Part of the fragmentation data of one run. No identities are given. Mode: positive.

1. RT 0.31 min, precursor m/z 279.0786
(124.0610,999)
(108.0163,616)
(204.0258,510)
(155.9887,427)
(186.0136,284)
(92.0191,263)
(213.0966,208)
(279.0788,111)
(122.0447,94)
(125.0631,75)
(95.0302,57)
(123.0515,44)
(205.0283,38)
(125.0450,37)
(110.0330,36)
(107.0323,35)
(93.0243,35)
(109.0201,33)
(156.9925,30)
(65.0041,25)
(214.0997,24)
(206.0232,20)

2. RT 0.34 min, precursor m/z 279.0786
(124.0607,999)
(108.0164,614)
(204.0259,370)
(155.9887,350)
(92.0191,272)
(186.0130,222)
(213.0967,137)
(122.0441,117)
(279.0787,82)
(125.0644,79)
(95.0293,62)
(109.0195,47)
(110.0316,47)
(205.0304,45)
(107.0322,41)
(123.0535,34)
(157.9858,30)
(93.0259,21)
(214.0979,20)

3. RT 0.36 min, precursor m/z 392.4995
(149.0002,999)
(362.1712,433)
(264.0915,219)
(150.0057,95)
(327.1548,89)
(390.2502,85)
(363.1744,81)
(236.0609,41)
(167.0135,40)
(265.1058,37)
(121.9296,35)

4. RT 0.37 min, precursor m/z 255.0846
(87.9904,999)
(116.0257,784)
(107.0437,102)
(168.0622,88)
(140.0302,82)
(138.0129,76)
(59.9552,57)
(89.9863,53)
(139.0199,37)
(88.9955,31)
(117.0291,31)
(255.0849,27)
(118.0219,25)

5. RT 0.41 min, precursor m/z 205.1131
(121.0624,999)
(134.0711,231)
(148.0895,104)
(122.0673,88)
(106.0363,71)
(120.0528,59)
(135.0782,52)
(108.0519,47)
(107.0432,33)

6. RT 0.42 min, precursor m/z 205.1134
(121.0624,999)
(134.0716,203)
(122.0676,68)
(148.0885,60)
(135.0781,53)
(106.0363,47)
(120.0543,41)

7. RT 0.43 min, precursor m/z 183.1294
(165.9567,999)
(107.9752,308)
(121.9809,296)
(113.9367,100)
(138.9429,87)
(100.8658,85)
(166.9609,79)
(167.9540,73)
(97.9396,71)
(98.8685,64)
(141.9337,62)
(102.8647,44)
(139.8979,41)
(72.0470,35)
(132.9359,34)
(88.9008,32)
(71.8965,32)
(118.8769,32)
(72.9053,31)
(140.9321,31)
(141.8960,27)
(130.0146,26)

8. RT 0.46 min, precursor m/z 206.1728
(206.1721,999)
(121.0622,468)
(134.0726,140)
(122.0654,88)
(106.0372,45)
(135.0740,42)
(123.9468,31)
(107.0443,28)
(120.0529,27)

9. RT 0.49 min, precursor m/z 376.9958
(184.1134,999)
(166.1005,989)
(133.9438,737)
(331.2020,633)
(374.2603,633)
(295.0032,536)
(148.9873,500)
(329.1877,479)
(130.9765,469)
(311.1801,433)
(135.0577,422)
(131.9518,397)
(295.9661,397)
(121.0760,366)
(331.9425,366)
(116.0239,360)
(333.9394,340)

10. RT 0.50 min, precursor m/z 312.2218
(219.1578,999)
(203.1254,201)
(220.1612,153)
(94.0349,66)
(204.1290,26)

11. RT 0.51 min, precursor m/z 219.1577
(203.1252,999)
(219.1580,659)
(133.0764,192)
(119.0585,179)
(161.1098,163)
(121.0730,134)
(204.1294,114)
(147.0582,95)
(145.0773,90)
(107.0561,82)
(161.0741,78)
(188.1025,69)
(147.0926,68)
(160.1021,67)
(170.0909,63)
(105.0419,57)
(91.0232,55)
(135.0955,52)
(189.1061,49)
(131.0623,48)
(175.0901,47)
(134.0774,45)

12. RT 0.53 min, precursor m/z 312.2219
(219.1577,999)
(203.1251,223)
(220.1614,150)
(94.0350,74)
(204.1290,35)

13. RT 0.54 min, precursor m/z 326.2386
(219.1579,999)
(203.1253,145)
(220.1609,144)
(108.0519,55)
(221.1668,23)
(204.1284,22)

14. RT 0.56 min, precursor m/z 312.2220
(219.1579,999)
(203.1251,233)
(220.1615,158)
(94.0348,91)
(204.1278,34)

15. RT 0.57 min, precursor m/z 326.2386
(219.1578,999)
(203.1262,207)
(220.1594,132)
(204.1235,39)

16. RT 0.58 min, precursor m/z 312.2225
(219.1578,999)
(203.1256,213)
(220.1615,125)
(94.0357,59)
(204.1282,31)
(161.0751,27)

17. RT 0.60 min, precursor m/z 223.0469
(207.0137,999)
(208.9949,812)
(190.9817,671)
(209.9957,326)
(158.9495,153)
(91.0267,122)
(191.9805,113)
(174.9618,106)
(194.9749,95)
(208.0117,92)

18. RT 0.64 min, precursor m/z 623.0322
(623.0311,999)
(540.0036,862)
(477.9857,358)
(558.0150,293)
(393.9645,197)
(475.9897,191)
(455.9835,164)
(413.9707,128)
(415.9662,128)
(331.9445,103)
(541.0070,103)
(351.9523,84)
(289.9317,61)
(457.9787,59)
(373.9571,44)
(353.9468,40)
(269.9233,38)
(478.9863,38)
(125.9660,37)
(290.9164,36)

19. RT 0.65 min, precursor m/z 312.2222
(219.1576,999)
(94.0348,202)
(220.1606,156)
(203.1253,63)
(163.0919,57)
(95.0382,21)

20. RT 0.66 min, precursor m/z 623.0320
(623.0320,999)
(540.0045,836)
(477.9861,324)
(558.0151,284)
(393.9642,209)
(475.9897,186)
(455.9831,159)
(413.9713,127)
(415.9662,121)
(541.0067,101)
(331.9453,90)
(351.9509,74)
(289.9316,60)
(457.9804,58)
(478.9839,45)
(353.9465,40)
(395.9616,39)
(269.9236,36)
(125.9657,36)
(333.9400,34)

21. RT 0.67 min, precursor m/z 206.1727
(206.1726,999)
(150.0445,970)
(135.0797,712)
(134.0714,410)
(118.0512,222)
(117.0430,98)
(136.0838,71)
(151.0462,64)
(148.0921,37)
(120.0536,31)
(122.0087,26)
(106.0371,26)
(119.0574,23)
(125.0209,22)
(94.0351,21)
(152.0511,19)

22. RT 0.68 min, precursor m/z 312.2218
(219.1574,999)
(94.0349,279)
(220.1621,143)
(203.1253,100)
(163.0909,60)
(133.0811,23)
(177.1101,23)

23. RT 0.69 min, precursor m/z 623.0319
(623.0317,999)
(540.0039,857)
(477.9859,323)
(558.0148,284)
(393.9637,199)
(475.9898,190)
(455.9825,183)
(413.9710,130)
(415.9672,128)
(331.9443,111)
(541.0063,96)
(351.9514,82)
(289.9310,60)
(457.9795,55)
(269.9241,47)
(395.9595,38)
(478.9853,38)
(353.9479,38)
(373.9574,37)
(290.9160,36)
(291.9268,35)

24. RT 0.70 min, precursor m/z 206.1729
(150.0450,999)
(206.1728,917)
(135.0795,668)
(118.0510,350)
(134.0719,350)
(117.0419,131)
(106.0373,55)
(136.0829,40)
(103.0258,39)
(151.0500,30)
(148.0618,23)

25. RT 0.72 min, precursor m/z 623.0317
(623.0317,999)
(540.0043,892)
(477.9855,340)
(558.0153,287)
(393.9641,214)
(475.9896,210)
(455.9833,165)
(415.9668,132)
(413.9711,132)
(331.9441,120)
(541.0066,103)
(351.9515,77)
(457.9793,69)
(289.9313,65)
(291.9277,43)
(353.9474,43)
(269.9237,41)
(290.9153,39)
(287.9365,37)
(395.9597,37)
(373.9567,36)
(329.9489,36)

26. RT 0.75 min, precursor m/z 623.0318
(623.0318,999)
(540.0042,889)
(477.9857,345)
(558.0150,279)
(475.9894,191)
(393.9633,189)
(455.9840,169)
(413.9710,130)
(415.9665,124)
(331.9440,96)
(541.0062,94)
(351.9513,70)
(289.9312,58)
(457.9792,48)
(353.9468,47)
(329.9480,44)
(395.9603,41)
(373.9577,39)
(290.9154,39)
(287.9365,37)
(125.9653,36)
(269.9250,35)

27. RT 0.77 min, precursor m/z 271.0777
(87.9902,999)
(116.0263,679)
(59.9545,106)
(117.0305,92)
(84.9288,78)

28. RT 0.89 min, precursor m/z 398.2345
(398.2351,999)
(115.9323,277)
(133.9448,210)
(373.9574,37)
(247.9176,30)
(353.9511,27)
(295.9625,26)
(393.9638,24)
(289.9313,23)
(395.9624,21)
(72.9030,21)
(151.9583,20)
(74.9006,19)
(74.9190,17)
(167.9805,17)
(312.9287,17)
(311.9315,17)
(116.9439,17)
(145.0259,17)
(271.9206,17)
(331.9470,16)
(228.1422,16)

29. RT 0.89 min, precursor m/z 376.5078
(302.1736,999)
(130.9774,752)
(292.1908,424)
(209.1127,407)
(374.2575,396)
(293.1735,393)
(115.9320,365)
(184.1156,291)
(294.1793,267)
(311.1751,251)
(331.2071,247)
(313.1912,205)
(275.1609,192)
(167.0034,188)
(166.1009,177)
(116.0249,166)
(148.9894,144)

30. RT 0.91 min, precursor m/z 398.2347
(398.2355,999)
(115.9329,259)
(133.9451,150)
(113.9366,71)
(247.9189,46)
(331.9453,31)
(134.9475,31)
(393.9592,28)
(355.9465,27)
(243.9200,25)
(353.9587,24)
(395.9560,24)
(292.9118,21)
(277.9509,21)
(130.9790,21)
(309.9449,21)
(295.9646,20)
(271.9189,20)
(230.9486,18)
(371.9649,18)

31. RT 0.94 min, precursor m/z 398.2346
(398.2375,999)
(115.9330,462)
(133.9454,453)
(72.9035,144)
(113.9377,128)
(373.9527,128)
(74.8999,82)
(245.9219,81)
(265.9321,66)
(287.9317,63)
(311.9382,63)
(131.9485,61)
(148.9863,61)
(243.9236,61)
(247.9185,56)
(201.9470,53)
(269.9230,53)
(309.9369,53)
(290.9279,52)
(351.9525,51)

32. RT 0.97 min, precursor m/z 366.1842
(148.0016,999)
(116.0258,367)
(366.1839,256)
(87.9896,161)
(117.0278,77)
(150.0009,77)
(166.0975,58)
(184.1123,57)
(149.0039,52)
(107.0559,43)

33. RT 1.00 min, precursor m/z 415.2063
(119.0587,999)
(135.0563,183)
(120.0626,120)
(107.0565,58)
(133.0405,34)
(136.0599,33)
(413.2574,32)
(331.2016,25)
(91.0230,25)

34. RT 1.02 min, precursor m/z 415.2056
(119.0586,999)
(107.0568,131)
(135.0572,124)
(120.0628,121)
(413.2579,34)
(134.0453,26)
(91.0211,26)
(103.0246,20)

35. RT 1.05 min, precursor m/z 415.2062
(119.0588,999)
(120.0615,155)
(135.0538,107)
(133.0398,92)
(107.0579,78)
(413.2597,46)
(91.0228,39)
(301.1333,29)
(170.9828,28)
(331.2149,23)
(140.9997,22)
(112.0216,22)

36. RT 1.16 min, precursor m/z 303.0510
(116.0259,999)
(87.9909,778)
(186.9891,135)
(59.9558,122)
(84.9277,104)
(303.0515,95)
(147.9995,88)
(89.9900,58)
(117.0272,51)

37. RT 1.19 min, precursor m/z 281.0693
(148.0017,999)
(116.0256,723)
(87.9907,545)
(149.9987,132)
(149.0022,98)
(100.0483,65)
(118.0208,59)
(72.0475,52)
(104.0236,47)
(117.0309,43)
(76.9187,39)
(131.0656,29)
(88.9953,27)

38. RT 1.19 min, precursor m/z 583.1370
(303.0517,999)
(116.0258,384)
(304.0546,143)
(305.0480,124)
(186.9900,40)
(87.9907,26)
(118.0211,21)

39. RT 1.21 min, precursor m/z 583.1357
(303.0522,999)
(116.0259,438)
(304.0543,125)
(305.0485,109)
(186.9907,48)
(87.9907,44)
(216.0316,34)
(118.0221,28)
(117.0280,27)

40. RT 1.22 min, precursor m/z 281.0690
(148.0010,999)
(87.9903,803)
(116.0258,753)
(149.0035,71)
(149.9984,63)
(100.0469,56)
(118.0222,54)
(72.0470,52)
(117.0307,46)
(72.0085,44)
(59.9541,43)
(104.0236,43)
(89.9865,29)

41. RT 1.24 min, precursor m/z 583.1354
(303.0522,999)
(116.0259,406)
(304.0543,122)
(305.0483,103)
(87.9908,53)
(117.0278,44)
(186.9911,43)
(558.0153,38)
(216.0299,31)

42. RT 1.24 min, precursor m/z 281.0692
(148.0013,999)
(116.0258,888)
(87.9907,700)
(72.0470,91)
(149.9989,90)
(100.0476,84)
(149.0007,73)
(118.0202,42)
(88.9934,41)
(117.0282,39)
(59.9562,36)
(76.9189,33)

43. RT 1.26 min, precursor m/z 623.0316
(623.0318,999)
(540.0043,821)
(477.9855,338)
(558.0159,280)
(393.9639,211)
(475.9899,205)
(455.9831,180)
(415.9662,124)
(413.9708,120)
(331.9448,112)
(541.0081,105)
(351.9523,75)
(289.9309,63)
(457.9787,56)
(353.9466,45)
(333.9401,41)
(269.9247,39)
(373.9564,39)
(329.9484,39)
(287.9358,38)
(125.9658,38)
(291.9265,35)

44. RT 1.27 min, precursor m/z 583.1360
(303.0519,999)
(116.0256,365)
(304.0550,133)
(305.0478,121)
(87.9907,49)
(186.9902,36)
(558.0145,32)
(117.0280,26)
(118.0214,23)
(155.0145,22)

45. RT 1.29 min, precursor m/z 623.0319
(623.0317,999)
(540.0042,795)
(477.9857,309)
(558.0151,261)
(475.9904,177)
(393.9642,175)
(455.9835,162)
(415.9662,116)
(413.9706,113)
(331.9444,99)
(541.0068,94)
(351.9510,67)
(289.9312,59)
(457.9789,51)
(290.9155,41)
(353.9473,38)
(395.9600,36)

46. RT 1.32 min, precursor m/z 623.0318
(623.0319,999)
(540.0042,808)
(477.9859,298)
(558.0155,274)
(393.9643,184)
(475.9902,182)
(455.9830,160)
(415.9674,125)
(413.9709,116)
(541.0076,105)
(331.9443,100)
(351.9503,69)
(289.9318,60)
(457.9795,57)
(290.9169,44)
(478.9875,40)
(353.9466,37)
(373.9556,36)
(287.9363,35)

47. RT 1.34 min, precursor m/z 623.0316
(623.0319,999)
(540.0043,852)
(477.9853,339)
(558.0145,278)
(393.9646,197)
(475.9894,196)
(455.9831,170)
(413.9703,137)
(415.9663,124)
(541.0065,101)
(331.9455,100)
(351.9523,83)
(289.9319,63)
(457.9803,59)
(353.9469,45)
(478.9844,41)
(269.9238,38)
(333.9402,36)
(287.9364,36)

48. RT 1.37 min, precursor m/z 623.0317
(623.0318,999)
(540.0046,853)
(477.9861,327)
(558.0152,277)
(393.9644,204)
(475.9900,193)
(455.9824,172)
(413.9714,137)
(415.9669,126)
(331.9445,113)
(541.0076,108)
(351.9520,75)
(457.9792,64)
(289.9314,62)
(395.9605,44)
(353.9474,40)
(478.9841,40)
(290.9156,39)
(269.9241,37)
(291.9269,36)
(373.9575,36)
(333.9409,34)

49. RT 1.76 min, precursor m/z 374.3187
(255.2174,999)
(256.2215,128)
(148.9889,46)
(374.3190,41)
(100.9407,33)
(247.9206,24)
(95.0556,24)
(257.2260,23)
(331.9439,22)
(311.1747,21)
(109.0721,21)
(130.9769,20)

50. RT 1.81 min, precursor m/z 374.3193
(255.2183,999)
(256.2228,108)
(313.9309,80)
(247.9196,76)
(130.9775,68)
(276.9767,47)
(295.1812,45)
(311.9351,44)

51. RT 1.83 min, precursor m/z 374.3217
(255.2182,999)
(256.2211,164)
(247.9178,82)
(331.9453,70)
(374.3206,49)
(130.9762,48)
(288.9759,47)
(271.9144,42)
(331.2107,37)
(329.1898,37)
(251.9079,35)
(313.1983,32)
(204.9571,32)
(100.9417,30)

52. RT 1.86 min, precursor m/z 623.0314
(623.0312,999)
(540.0040,832)
(477.9851,337)
(558.0146,267)
(393.9641,191)
(475.9905,188)
(455.9824,172)
(413.9716,129)
(415.9671,116)
(331.9433,103)
(541.0070,98)
(351.9518,79)
(289.9315,56)
(457.9781,49)
(269.9248,43)
(353.9472,42)
(559.0178,40)
(373.9574,36)
(291.9279,36)

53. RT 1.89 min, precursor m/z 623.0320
(623.0318,999)
(540.0045,806)
(477.9860,321)
(558.0154,288)
(475.9904,190)
(393.9642,184)
(455.9826,162)
(413.9712,118)
(415.9676,118)
(331.9453,98)
(541.0062,93)
(351.9512,67)
(289.9314,55)
(457.9797,54)
(478.9849,40)
(269.9242,39)
(353.9469,38)
(329.9491,36)
(559.0200,35)
(373.9581,34)
(290.9158,33)
(287.9350,33)

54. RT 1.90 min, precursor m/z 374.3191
(255.2181,999)
(256.2216,228)
(276.9717,56)
(247.9157,54)
(329.1862,52)
(353.9506,43)
(313.1942,39)

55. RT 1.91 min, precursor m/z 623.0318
(623.0319,999)
(540.0043,822)
(477.9863,323)
(558.0168,273)
(393.9642,190)
(475.9902,180)
(455.9838,163)
(413.9711,122)
(415.9668,117)
(331.9448,94)
(541.0067,88)
(351.9518,69)
(289.9325,59)
(457.9795,55)
(353.9474,40)
(478.9863,39)
(269.9241,38)
(373.9579,37)
(311.9369,34)

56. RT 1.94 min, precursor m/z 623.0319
(623.0322,999)
(540.0045,822)
(477.9855,326)
(558.0151,277)
(393.9644,197)
(475.9898,183)
(455.9834,167)
(413.9707,120)
(415.9665,119)
(331.9450,101)
(541.0069,100)
(351.9518,69)
(289.9315,54)
(457.9793,51)
(395.9595,41)
(353.9475,40)
(290.9156,40)
(269.9240,38)
(333.9395,38)
(287.9359,37)
(125.9660,36)
(373.9562,36)

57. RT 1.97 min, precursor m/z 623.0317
(623.0316,999)
(540.0043,785)
(477.9858,304)
(558.0153,277)
(475.9904,181)
(393.9639,171)
(455.9838,159)
(413.9709,120)
(415.9664,106)
(331.9437,99)
(541.0065,84)
(351.9516,75)
(289.9305,50)
(395.9594,44)
(457.9792,44)
(353.9473,36)
(559.0176,35)
(333.9406,34)
(478.9835,33)

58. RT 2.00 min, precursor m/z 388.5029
(149.0002,999)
(148.0023,282)
(386.2560,263)
(116.0248,206)
(87.9911,99)
(311.1761,53)

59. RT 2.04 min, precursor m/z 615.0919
(170.9939,999)
(319.0295,775)
(116.0255,135)
(321.0268,128)
(320.0341,116)
(172.9897,79)
(171.9965,76)
(189.0052,74)

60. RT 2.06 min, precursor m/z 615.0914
(170.9941,999)
(319.0302,642)
(116.0258,131)
(320.0314,106)
(189.0060,97)
(321.0265,75)
(171.9962,61)
(172.9899,58)
(540.0016,32)

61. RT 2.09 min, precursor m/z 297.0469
(148.0014,999)
(116.0260,677)
(87.9907,633)
(149.9979,129)
(149.0044,78)
(117.0280,63)
(72.0472,39)
(76.9177,32)
(88.9945,31)
(118.0218,28)
(59.9575,27)
(123.0538,27)
(254.2717,27)

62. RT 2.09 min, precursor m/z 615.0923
(170.9933,999)
(319.0312,587)
(116.0246,135)
(320.0326,126)
(321.0255,99)
(189.0058,83)
(171.9982,72)
(172.9893,65)
(558.0107,31)
(220.0895,24)

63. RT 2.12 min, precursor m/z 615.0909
(170.9935,999)
(319.0290,824)
(116.0262,144)
(320.0319,120)
(321.0251,109)
(189.0068,107)
(172.9913,84)
(171.9950,61)
(558.0085,27)
(540.0034,25)
(118.0209,22)
(322.0295,22)

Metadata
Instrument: impact HD
Study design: Crude extracts of field-collected -cultured Moorena bouillonii and related Lyngbya cyanobacteria from many tropical sites were profiled by LC-MS/MS for molecular networking. Samples include QC and analysis blanks; sites include shrimp-associated and non-associated collections.
Sample: run type: pooled QC
Project: Moorena bouillonii extracts
